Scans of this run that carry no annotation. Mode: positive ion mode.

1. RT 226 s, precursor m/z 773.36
773.35: 113;
445.15: 123;
444.28: 205;
443.29: 469;
443.15: 115;
442.29: 1000;
311.19: 122;
283.20: 111;
198.11: 186;
180.10: 113

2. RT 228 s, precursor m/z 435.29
435.28: 1000;
383.52: 29;
380.21: 26;
350.96: 28;
337.21: 35;
327.24: 24;
312.17: 28;
281.19: 88;
275.16: 26;
219.15: 26

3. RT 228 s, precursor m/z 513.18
513.17: 807;
511.18: 1000;
451.18: 48;
437.19: 60;
381.07: 50;
374.95: 47;
337.20: 77;
281.18: 219;
243.34: 40;
171.11: 40

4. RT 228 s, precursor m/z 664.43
664.51: 43;
664.43: 1000;
585.11: 45;
574.98: 38;
505.33: 51;
451.29: 93;
437.18: 48;
211.12: 50;
147.12: 49;
133.98: 47

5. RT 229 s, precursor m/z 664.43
664.42: 1000;
633.48: 28;
623.62: 29;
551.35: 35;
550.37: 41;
505.34: 62;
437.19: 29;
434.26: 34;
324.19: 43;
170.12: 32

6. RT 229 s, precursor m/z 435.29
435.28: 1000;
433.27: 71;
346.30: 63;
281.18: 209;
280.91: 60;
271.03: 63;
247.07: 63;
223.10: 94;
180.10: 72;
130.42: 65

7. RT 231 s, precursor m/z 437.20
437.19: 1000;
435.28: 366;
405.15: 40;
323.97: 40;
296.52: 46;
296.15: 45;
243.07: 42;
239.02: 39;
230.54: 42;
76.17: 62

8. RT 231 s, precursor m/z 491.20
446.15: 114;
445.15: 92;
443.15: 173;
330.07: 127;
304.07: 181;
303.07: 95;
302.08: 86;
162.14: 111;
161.14: 153;
160.13: 1000

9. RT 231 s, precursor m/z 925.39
923.01: 245;
922.01: 570;
565.96: 81;
514.17: 247;
513.17: 520;
512.18: 224;
511.18: 1000;
437.20: 113;
364.96: 75;
93.74: 75

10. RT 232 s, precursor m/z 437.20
437.20: 1000;
435.28: 340;
380.72: 37;
306.72: 41;
294.17: 37;
290.87: 39;
261.56: 42;
180.59: 42;
161.10: 38;
118.36: 36

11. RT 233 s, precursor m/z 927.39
923.03: 106;
514.18: 256;
513.18: 1000;
512.18: 352;
511.18: 793;
438.20: 62;
437.19: 204;
435.27: 95;
281.18: 54;
226.95: 63

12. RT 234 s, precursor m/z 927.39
924.00: 47;
923.02: 40;
515.18: 98;
514.18: 226;
513.18: 1000;
512.18: 242;
511.18: 875;
438.19: 82;
437.19: 191

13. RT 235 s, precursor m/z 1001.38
514.18: 160;
513.18: 758;
512.18: 271;
511.18: 1000

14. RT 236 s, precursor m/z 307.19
307.19: 1000;
305.16: 86;
282.08: 78;
274.58: 126;
274.08: 120;
273.08: 200;
265.07: 111;
264.08: 94;
200.48: 74;
112.01: 72

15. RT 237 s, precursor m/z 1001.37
515.18: 51;
514.18: 154;
513.18: 955;
512.18: 227;
511.18: 1000;
281.18: 41

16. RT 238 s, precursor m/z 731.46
731.45: 1000;
729.45: 271;
651.76: 87;
620.44: 76;
619.37: 375;
618.37: 662;
618.01: 78;
520.31: 99;
331.14: 101;
243.94: 92

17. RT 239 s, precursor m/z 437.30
437.30: 1000;
437.19: 359;
435.28: 124;
405.98: 61;
370.23: 55;
368.00: 55;
281.18: 120;
190.96: 59;
145.07: 59;
107.97: 53

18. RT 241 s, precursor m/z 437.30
437.30: 1000;
437.19: 156;
435.29: 44;
373.18: 35;
372.77: 34;
359.87: 34;
296.18: 62;
295.16: 33;
282.19: 32;
281.18: 91

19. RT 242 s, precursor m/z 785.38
785.37: 121;
458.31: 53;
457.31: 321;
456.31: 1000;
445.15: 126;
443.15: 118;
325.21: 101;
297.22: 60;
228.16: 114;
184.13: 57

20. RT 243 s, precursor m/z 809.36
809.42: 216;
809.35: 1000;
807.55: 83;
807.35: 554;
697.27: 176;
696.26: 382;
695.26: 244;
694.27: 305;
597.20: 104;
370.06: 79

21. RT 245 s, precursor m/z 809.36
809.35: 1000;
807.35: 850;
697.26: 233;
696.26: 668;
695.27: 475;
694.27: 663;
597.22: 130;
520.31: 119;
370.07: 125;
196.09: 117

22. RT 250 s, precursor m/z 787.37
787.37: 77;
785.37: 45;
458.31: 48;
457.31: 285;
456.31: 1000;
445.15: 90;
443.15: 111;
438.30: 42

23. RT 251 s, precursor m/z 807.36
807.46: 81;
807.35: 705;
697.27: 255;
696.26: 774;
695.27: 194;
694.27: 1000;
599.21: 83;
597.21: 73;
520.30: 106;
423.25: 74

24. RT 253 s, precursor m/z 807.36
807.35: 1000;
707.28: 83;
698.27: 112;
697.27: 141;
696.27: 557;
695.27: 237;
694.27: 531;
658.85: 69;
520.29: 67;
370.06: 76

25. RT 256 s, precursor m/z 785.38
785.37: 70;
458.31: 76;
457.31: 282;
456.31: 1000;
445.15: 91;
443.15: 106;
325.21: 91;
302.08: 58;
228.16: 98;
212.13: 61

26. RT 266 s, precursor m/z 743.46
743.45: 1000;
694.29: 59;
591.38: 82;
544.83: 65;
482.79: 63;
361.21: 124;
292.15: 70;
217.12: 60;
202.99: 65;
158.97: 63

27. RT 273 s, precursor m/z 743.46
743.46: 1000;
743.31: 51;
704.72: 36;
647.21: 33;
592.37: 68;
591.37: 89;
529.77: 33;
379.22: 32;
361.21: 70;
292.15: 49

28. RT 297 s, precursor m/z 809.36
809.35: 1000;
807.35: 567;
743.70: 104;
578.36: 124;
577.36: 251;
563.33: 98;
552.74: 102;
347.19: 261;
278.12: 98;
218.09: 114

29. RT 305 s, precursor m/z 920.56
920.56: 1000;
918.58: 361;
874.51: 584;
864.96: 247;
862.84: 271;
839.82: 265;
690.83: 277;
395.89: 259;
291.18: 253;
120.99: 265

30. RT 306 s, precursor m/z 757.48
757.47: 1000;
688.26: 43;
666.79: 44;
605.39: 99;
602.34: 43;
489.89: 43;
417.94: 42;
376.22: 43;
375.22: 51;
202.02: 49

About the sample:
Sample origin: Cyanobacteria
MS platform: maXis
Preparation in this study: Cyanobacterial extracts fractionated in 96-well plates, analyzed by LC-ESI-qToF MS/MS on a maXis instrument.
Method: LC-ESI-qToF MS/MS, maXis
Dataset: Cyanobacteria
MassIVE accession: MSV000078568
